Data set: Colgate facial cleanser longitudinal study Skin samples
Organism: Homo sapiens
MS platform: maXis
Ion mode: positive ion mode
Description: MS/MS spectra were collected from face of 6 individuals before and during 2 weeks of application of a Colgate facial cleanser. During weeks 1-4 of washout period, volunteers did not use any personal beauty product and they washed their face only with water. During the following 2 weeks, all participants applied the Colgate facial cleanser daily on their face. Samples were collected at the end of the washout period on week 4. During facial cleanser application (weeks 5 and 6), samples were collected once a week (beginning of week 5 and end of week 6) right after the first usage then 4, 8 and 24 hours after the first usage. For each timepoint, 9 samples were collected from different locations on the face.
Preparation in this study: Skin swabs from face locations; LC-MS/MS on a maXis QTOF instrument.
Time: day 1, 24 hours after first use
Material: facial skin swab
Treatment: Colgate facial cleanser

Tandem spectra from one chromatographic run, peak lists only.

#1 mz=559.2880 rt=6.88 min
           m/z  интенсивность
       133.085              2
       141.163              1
       177.112              1
       239.087              1
       239.144              1
       283.180              2
       285.284              1
       391.286              1
       439.337              2
       455.329              1
       479.326              2
       479.391             13
       480.394              3
       559.287            100

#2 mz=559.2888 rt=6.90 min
           m/z  интенсивность
       133.088              2
       177.113              2
       283.173              4
       285.278              2
       329.301              1
       439.340              2
       455.330              1
       479.331              2
       479.392             22
       480.397              6
       481.406              1
       559.287            100

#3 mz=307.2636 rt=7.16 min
           m/z  интенсивность
        91.051             21
        95.085             17
       147.112             18
       150.138             17
       151.108             16
       179.143             16
       183.143             26
       191.170             16
       195.140             16
       219.204             18
       243.209             25
       261.220             31
       276.196             17
       307.260            100

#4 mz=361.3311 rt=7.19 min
           m/z  интенсивность
        89.061             24
        90.071              7
       101.063              6
       107.072              7
       132.090              6
       133.085             25
       141.166              8
       151.099            100
       152.100             13
       169.197              8
       283.261             10
       299.266             15
       301.306              9
       361.335             53

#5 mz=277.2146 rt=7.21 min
           m/z  интенсивность
        91.049             11
       120.045             12
       132.086             11
       138.059             13
       148.124             12
       149.126             12
       155.034             10
       167.101              7
       181.119              7
       219.208              9
       233.124              4
       237.110              7
       259.203              6
       277.211            100

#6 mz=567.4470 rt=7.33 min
           m/z  интенсивность
        89.061             17
       117.090              7
       133.087             52
       177.114             38
       221.141             13
       285.280             18
       329.311             10
       371.231             27
       427.343             82
       428.346             20
       507.302             22
       508.300             12
       529.277              6
       567.447            100

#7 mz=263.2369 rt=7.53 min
           m/z  интенсивность
       121.096             23
       141.126             16
       170.803             11
       180.180             14
       244.221             18
       245.095             23
       245.224            100
       246.229             20

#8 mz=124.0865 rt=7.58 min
           m/z  интенсивность
       105.951              7
       124.087            100

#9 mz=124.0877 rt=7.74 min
           m/z  интенсивность
       123.093             11
       123.965             18
       124.088            100
       124.125              8

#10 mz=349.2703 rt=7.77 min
           m/z  интенсивность
       119.088              4
       121.098              2
       127.117              3
       145.099              3
       147.115              2
       189.109              2
       203.175              2
       235.168              2
       305.252              8
       305.289              2
       306.251              2
       319.268              3
       333.275              2
       349.269            100

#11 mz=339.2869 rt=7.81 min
           m/z  интенсивность
        98.104              2
        99.079              3
       151.113              2
       163.151              2
       178.136              2
       289.249              3
       291.267              4
       293.242              2
       307.270              3
       319.297              3
       322.178              2
       337.102             18
       337.203              2
       339.285            100

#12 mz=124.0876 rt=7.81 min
           m/z  интенсивность
       123.964             12
       124.088            100

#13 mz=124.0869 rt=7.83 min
           m/z  интенсивность
       123.095              8
       123.883              4
       123.964             17
       124.088            100

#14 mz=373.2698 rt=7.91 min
           m/z  интенсивность
        83.087             18
       111.124             16
       113.077             18
       158.108             13
       169.104             17
       203.932             11
       223.211             15
       268.265             32
       268.978             14
       287.090             13
       300.061             11
       371.203             13
       371.240             17
       373.269            100

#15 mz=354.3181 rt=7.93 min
           m/z  интенсивность
        97.098             23
       107.088             18
       109.100             27
       137.134             15
       147.113             21
       167.178             16
       222.061             16
       223.096             21
       227.204             32
       235.135             35
       273.255             19
       292.274             22
       331.305             51
       354.317            100

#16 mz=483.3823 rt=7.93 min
           m/z  интенсивность
        80.945             10
       178.128              9
       181.093              8
       183.136              8
       186.083              8
       189.088              7
       243.234              7
       280.263              8
       283.186              8
       386.327              8
       435.131              8
       466.376              7
       481.370             47
       483.378            100

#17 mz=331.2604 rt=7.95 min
           m/z  интенсивность
        96.089             10
       149.060              7
       153.113             10
       203.859              2
       239.243             12
       240.263              5
       312.315              3
       329.152              5
       331.256            100

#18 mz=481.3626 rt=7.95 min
           m/z  интенсивность
        98.984             36
        99.072             30
       183.170             38
       223.137             56
       242.207             30
       251.085             36
       269.198             38
       280.263             65
       299.287             43
       439.320             36
       440.317             54
       465.349             38
       479.327             82
       481.356            100

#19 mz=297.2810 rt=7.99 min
           m/z  интенсивность
        83.084             10
        93.072             12
       135.125             14
       153.127             18
       167.139             14
       177.164             17
       195.177             16
       199.172              9
       223.187             10
       256.267            100
       257.261             19
       279.267             21
       280.274             16
       297.278             36

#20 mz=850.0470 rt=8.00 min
           m/z  интенсивность
       173.154              6
       227.003              6
       319.935              7
       339.944              5
       379.319              5
       411.957              5
       431.954              7
       482.364              8
       543.963              9
       675.972             23
       808.001            100
       809.023             19
       847.571              5
       850.055             30

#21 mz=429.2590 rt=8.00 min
           m/z  интенсивность
       157.101              6
       186.145              7
       201.157              6
       226.212              7
       239.237              4
       249.261              5
       273.216              6
       325.309              5
       363.391              5
       385.351              6
       413.339              6
       427.302             14
       427.339             18
       429.263            100

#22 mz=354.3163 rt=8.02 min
           m/z  интенсивность
        95.085             20
       163.152             21
       173.132             51
       175.147             36
       179.064             23
       285.257             18
       289.253             53
       307.259            100
       308.266             41
       309.269             26
       331.302             63
       332.311             20
       335.221             19
       354.317             74

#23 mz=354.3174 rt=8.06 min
           m/z  интенсивность
       131.088             23
       171.139             29
       211.095             31
       223.173             42
       247.230             28
       257.135             29
       290.261             26
       307.257            100
       313.302             24
       331.292             48
       331.307             58
       332.313             25
       339.277             23
       340.326             26

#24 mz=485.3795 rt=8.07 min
           m/z  интенсивность
        95.090             10
       116.113              9
       121.103             14
       165.123              7
       213.146              7
       223.126              9
       228.121              7
       233.148              9
       239.148              7
       295.155              9
       453.320              8
       482.417              8
       483.368             14
       485.375            100

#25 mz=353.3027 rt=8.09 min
           m/z  интенсивность
        77.005             20
        97.099             23
       118.077             29
       135.119             31
       183.007             20
       283.302             17
       289.261             18
       301.249             22
       307.259             61
       313.289             19
       331.302             44
       334.965             17
       351.357             16
       353.300            100

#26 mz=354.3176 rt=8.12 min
           m/z  интенсивность
       111.118             17
       163.118             35
       292.968             20
       307.265             47
       313.289             26
       321.282             14
       323.150             28
       324.329             16
       331.303            100
       332.314             31
       333.315             27
       337.267             16
       338.339             26
       354.316             74

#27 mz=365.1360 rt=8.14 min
           m/z  интенсивность
        95.086              5
       150.098              5
       169.192              3
       171.139              5
       173.132              5
       248.146              7
       258.120              4
       265.221              6
       271.093              5
       277.140              4
       326.164              6
       350.347              6
       363.283             11
       365.139            100

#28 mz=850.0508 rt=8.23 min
           m/z  интенсивность
       133.102              4
       236.966              4
       349.269              5
       497.373              4
       543.955              6
       675.986             15
       676.966              5
       695.975              7
       808.009            100
       808.972             11
       809.020             16
       809.983              5
       847.543              5
       850.049             41

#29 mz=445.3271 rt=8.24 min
           m/z  интенсивность
        95.088             13
        99.041              7
       159.065              7
       171.119              6
       175.150             12
       189.127              8
       329.243              8
       359.037              8
       401.295              8
       407.384              8
       409.343              9
       427.340              9
       443.275            100
       443.417              7

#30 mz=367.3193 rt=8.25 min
           m/z  интенсивность
       125.094             13
       135.113              8
       137.107             17
       175.143              6
       187.152             14
       225.218              8
       245.221              8
       322.207              9
       350.357             11
       365.132             71
       365.187              6
       365.283              8
       365.366             10
       367.321            100

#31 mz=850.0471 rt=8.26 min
           m/z  интенсивность
       258.966              6
       264.093              6
       277.959              6
       299.935              9
       319.933              7
       339.105              7
       348.970              6
       353.276              6
       437.197              7
       675.972             27
       808.003            100
       808.986             17
       809.035              9
       850.035             66

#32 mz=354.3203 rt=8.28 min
           m/z  интенсивность
        99.062             22
       101.099             23
       109.097             17
       125.022             22
       181.151             39
       227.202             19
       276.278             17
       293.275             21
       294.286             34
       309.281             31
       313.292             37
       327.289             65
       331.299            100
       354.317             97

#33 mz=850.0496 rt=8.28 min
           m/z  интенсивность
       213.163              7
       228.910              5
       245.943              7
       251.175              6
       299.921             10
       328.962              6
       359.936              9
       427.247              5
       438.187              5
       675.978             14
       676.997              5
       807.997            100
       808.993             20
       850.042             39

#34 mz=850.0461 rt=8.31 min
           m/z  интенсивность
       133.087              5
       263.183              5
       288.006              5
       319.938              9
       431.324              8
       431.945             11
       443.286              7
       451.953              9
       469.333              6
       563.963             12
       675.987             16
       808.004            100
       809.009             36
       850.048             45

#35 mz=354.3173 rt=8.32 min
           m/z  интенсивность
        77.006             17
       127.146             16
       165.101             23
       189.172             19
       209.163             19
       230.141             16
       293.142             17
       293.288             34
       313.286             55
       327.282             38
       332.292             41
       337.353             17
       352.359             26
       354.317            100

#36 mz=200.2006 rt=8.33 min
           m/z  интенсивность
       159.092              9
       163.145             12
       200.198            100

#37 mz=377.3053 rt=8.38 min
           m/z  интенсивность
       121.966             19
       235.095             81
       247.132            100
       341.186             43
       359.374             66
       375.195             81
       375.293             49

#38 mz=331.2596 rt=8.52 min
           m/z  интенсивность
       124.086             31
       143.080             28
       149.055             31
       183.207             43
       221.163             25
       229.218             40
       239.261              8
       248.125             29
       284.811             66
       288.083             20
       329.162            100
       331.256             90

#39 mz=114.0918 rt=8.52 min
           m/z  интенсивность
       112.072             24
       114.091            100

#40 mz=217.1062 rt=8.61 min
           m/z  интенсивность
       158.079             19
       217.103            100

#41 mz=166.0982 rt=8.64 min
           m/z  интенсивность
       123.089              5
       124.086             13
       166.100            100

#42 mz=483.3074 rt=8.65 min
           m/z  интенсивность
       137.135              9
       163.152              6
       199.061              6
       223.087              5
       226.222              6
       251.125              5
       263.237              8
       309.291              6
       337.107              5
       361.269              7
       383.384             10
       464.248              6
       481.378              9
       483.310            100

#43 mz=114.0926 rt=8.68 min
           m/z  интенсивность
       113.037             10
       114.028             13
       114.065             16
       114.094            100

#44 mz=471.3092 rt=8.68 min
           m/z  интенсивность
       135.116              4
       143.083              9
       260.137              5
       270.132              5
       369.356              4
       395.269              4
       433.300              2
       452.436              4
       454.347              5
       469.241              8
       469.274              4
       469.331              3
       469.464              3
       471.313            100

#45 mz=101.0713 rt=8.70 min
           m/z  интенсивность
       100.075             11
       101.071            100

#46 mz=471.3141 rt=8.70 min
           m/z  интенсивность
       111.041              9
       127.077              6
       149.135              6
       197.148              7
       221.148              6
       226.010              8
       283.197              9
       347.223              6
       411.275              6
       424.435              4
       425.377              8
       466.948              4
       469.379              6
       471.312            100

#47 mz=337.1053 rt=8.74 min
           m/z  интенсивность
        85.105              5
        97.100              4
       109.103              4
       125.134              5
       254.241              4
       254.276              3
       258.079              6
       271.228              4
       289.251              3
       319.306              6
       321.311              4
       335.187              5
       335.296              6
       337.101            100

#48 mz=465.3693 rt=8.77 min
           m/z  интенсивность
        95.081             59
        99.043             69
       100.075            100
       110.071             99
       111.120             73
       176.114             62
       189.124             62
       194.124             83
       209.182             84
       211.117             72
       230.974             68
       305.241             68
       449.214             75
       463.384             62

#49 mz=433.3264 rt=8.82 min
           m/z  интенсивность
        91.055             14
        97.103              9
        98.985             59
       153.125             11
       165.093             11
       191.143             11
       211.986             17
       231.001             11
       267.110             19
       281.134             12
       281.248             14
       396.400             14
       399.203             11
       433.330            100

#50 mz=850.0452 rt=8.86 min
           m/z  интенсивность
       319.935              4
       320.914              3
       431.955              3
       451.958              3
       655.975              5
       675.980             13
       807.999            100
       808.995             21
       850.047             21

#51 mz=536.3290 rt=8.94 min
           m/z  интенсивность
       117.092             46
       141.172             22
       194.189             30
       238.246             38
       253.045             81
       281.266             77
       282.274             60
       298.273            100
       309.109             71
       345.232             24
       408.187             25
       421.226             44
       477.294             57
       518.485             26

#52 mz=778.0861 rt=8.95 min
           m/z  интенсивность
       159.121              8
       233.176             14
       245.958              6
       295.945              8
       337.940              6
       409.938              6
       429.956              7
       449.958              7
       561.958              9
       693.989            100
       694.985             12
       736.035             51
       737.045              9
       778.082             72

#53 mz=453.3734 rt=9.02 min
           m/z  интенсивность
       109.105             28
       131.079             25
       145.089             36
       169.082             27
       175.148             27
       191.173             59
       203.177             55
       213.158             29
       227.197             26
       273.200             30
       307.232             30
       393.358             43
       394.354             50
       453.378            100

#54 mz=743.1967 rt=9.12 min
           m/z  интенсивность
       221.082             13
       239.096             17
       299.060            100
       300.061             21
       326.968             13
       344.977             12
       355.069             15
       359.030             25
       429.090             25
       431.090             15
       503.108             36
       504.102             15
       505.109             16
       741.551             16

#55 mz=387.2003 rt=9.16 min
           m/z  интенсивность
        93.068             24
       112.080             11
       211.132             14
       223.061             18
       225.112              4
       263.203             11
       277.214             24
       285.150             18
       338.347             16
       340.346             13
       385.246             55
       385.300             19
       385.340              5
       387.203            100

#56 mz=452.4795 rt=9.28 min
           m/z  интенсивность
       123.087              8
       169.085             14
       213.142             11
       217.100              9
       256.254              8
       260.255              8
       283.134             10
       330.072              6
       349.241              7
       350.224              8
       410.117              4
       426.800              6
       452.485            100

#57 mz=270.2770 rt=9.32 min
           m/z  интенсивность
       116.106             76
       223.091             68
       240.236            100
       247.227             84
       251.161             68
       253.223             56

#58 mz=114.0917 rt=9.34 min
           m/z  интенсивность
       113.047             11
       113.075              8
       114.033              9
       114.090            100

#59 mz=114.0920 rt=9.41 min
           m/z  интенсивность
        96.081             11
       114.091            100

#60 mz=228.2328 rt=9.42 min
           m/z  интенсивность
       129.094             15
       130.127             16
       204.022             13
       228.235            100

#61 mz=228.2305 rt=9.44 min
           m/z  интенсивность
        99.042              4
       100.110              8
       102.092             11
       127.112             18
       209.111             10
       211.172             10
       228.228            100

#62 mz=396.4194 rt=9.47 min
           m/z  интенсивность
       111.117             10
       160.116              8
       216.143              3
       297.187              6
       299.165             13
       334.100              5
       361.236              6
       379.318              6
       394.311              4
       396.424            100

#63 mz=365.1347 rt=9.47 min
           m/z  интенсивность
       151.091             14
       177.095             27
       204.147             10
       219.136             19
       251.161              9
       252.271              8
       305.272             22
       305.696              9
       306.275             13
       308.247              4
       320.233             21
       331.222             23
       363.204             15
       365.130            100

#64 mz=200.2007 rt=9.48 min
           m/z  интенсивность
       155.082              7
       200.201            100

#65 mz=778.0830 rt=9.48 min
           m/z  интенсивность
       227.197              7
       236.957              8
       239.038              8
       281.248              9
       335.236              7
       429.945             16
       449.966             13
       468.277              7
       541.979              6
       561.965             18
       693.993            100
       694.996             14
       736.040             39
       778.092             21

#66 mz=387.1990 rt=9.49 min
           m/z  интенсивность
       194.060             15
       310.207              9
       311.214              7
       341.185              8
       353.157             10
       385.253             14
       385.294             11
       385.347             18
       387.200            100

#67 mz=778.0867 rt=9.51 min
           m/z  интенсивность
        87.045              5
       269.249              6
       283.259              6
       285.036              5
       297.928              9
       315.947              7
       429.948              9
       449.954              6
       561.961              7
       693.992            100
       694.994              9
       736.030             25
       737.039              7
       778.084             42

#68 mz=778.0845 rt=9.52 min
           m/z  интенсивность
       153.006              6
       228.914              8
       243.943              6
       253.216              6
       281.246             11
       337.945              6
       449.962             13
       541.957              7
       561.989              6
       693.996            100
       695.000             18
       736.040             30
       737.051             22
       778.094             53

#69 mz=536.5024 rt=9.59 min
           m/z  интенсивность
       250.253             25
       252.265             75
       254.287             17
       256.274             22
       264.273            100
       265.271             37
       282.278             82
       283.281             40
       307.117             28
       355.212             24
       373.084             17
       375.211             16
       518.497             75
       536.497             86

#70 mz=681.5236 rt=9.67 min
           m/z  интенсивность
       102.067              4
       183.102              4
       191.184              3
       231.176              4
       401.135              4
       467.940              4
       570.328              4
       597.943             12
       625.391              4
       662.520              5
       665.673              4
       679.460              9
       679.527              4
       681.524            100

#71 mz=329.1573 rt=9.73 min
           m/z  интенсивность
       123.089             22
       167.106             16
       204.128             21
       211.135             20
       242.254             34
       271.181             16
       282.277             15
       283.163             15
       327.343             15
       329.161            100

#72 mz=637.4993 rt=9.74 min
           m/z  интенсивность
       108.057              4
       207.177              4
       236.232              3
       251.159              3
       252.222              3
       254.139              3
       286.306              5
       293.265              6
       307.307              4
       397.276              3
       585.352              3
       617.479              4
       634.543              5
       637.504            100

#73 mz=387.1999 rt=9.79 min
           m/z  интенсивность
       273.151             14
       276.256             18
       295.177             13
       308.231             20
       340.343             18
       341.189             21
       351.206             20
       368.278             26
       385.108              7
       385.259             20
       385.307              9
       387.196            100

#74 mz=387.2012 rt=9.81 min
           m/z  интенсивность
        95.087             73
       109.090             20
       139.048             88
       167.056             91
       218.090             53
       310.212             83
       316.091             94
       326.305             52
       329.006             64
       341.184             44
       385.171             51
       385.259            100
       385.287             41

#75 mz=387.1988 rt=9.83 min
           m/z  интенсивность
       162.106             14
       311.172             16
       341.195             16
       365.189             13
       371.222             16
       385.248             24
       385.292             22
       387.200            100

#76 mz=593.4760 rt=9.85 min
           m/z  интенсивность
       185.158              4
       241.213              3
       279.126              5
       283.273              4
       289.144              4
       298.087              8
       310.311              9
       366.823              4
       405.190              5
       590.366              3
       590.513              3
       591.355              5
       591.493             10
       593.474            100

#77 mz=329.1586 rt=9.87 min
           m/z  интенсивность
       174.993             11
       211.149              4
       243.088              9
       249.196              5
       269.152             15
       269.182              5
       269.252              9
       281.897             10
       327.104              3
       327.270             25
       329.161            100

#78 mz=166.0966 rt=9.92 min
           m/z  интенсивность
       124.087             47
       166.099            100

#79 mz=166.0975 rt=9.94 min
           m/z  интенсивность
       107.057             14
       124.085             46
       125.084             23
       126.075             14
       142.970              9
       166.099            100

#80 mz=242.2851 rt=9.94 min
           m/z  интенсивность
        90.977             16
       109.080             15
       127.153             13
       129.090             18
       150.976             12
       162.004             20
       173.069             22
       175.099              6
       175.954             14
       176.059             11
       218.001             10
       220.055              8
       227.135             24
       242.288            100

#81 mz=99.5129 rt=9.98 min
           m/z  интенсивность
        88.006             72
        89.001             32
        90.950             34
        97.011            100
        97.028             37
        98.008             78

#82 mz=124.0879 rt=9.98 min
           m/z  интенсивность
        82.928              5
        83.939              7
       102.971              5
       113.967             15
       114.960              5
       115.964             62
       116.975             21
       124.088            100

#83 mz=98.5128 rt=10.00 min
           m/z  интенсивность
        83.999             25
        87.005            100
        88.000              4
        91.960             19
        96.010             29
        97.011             38
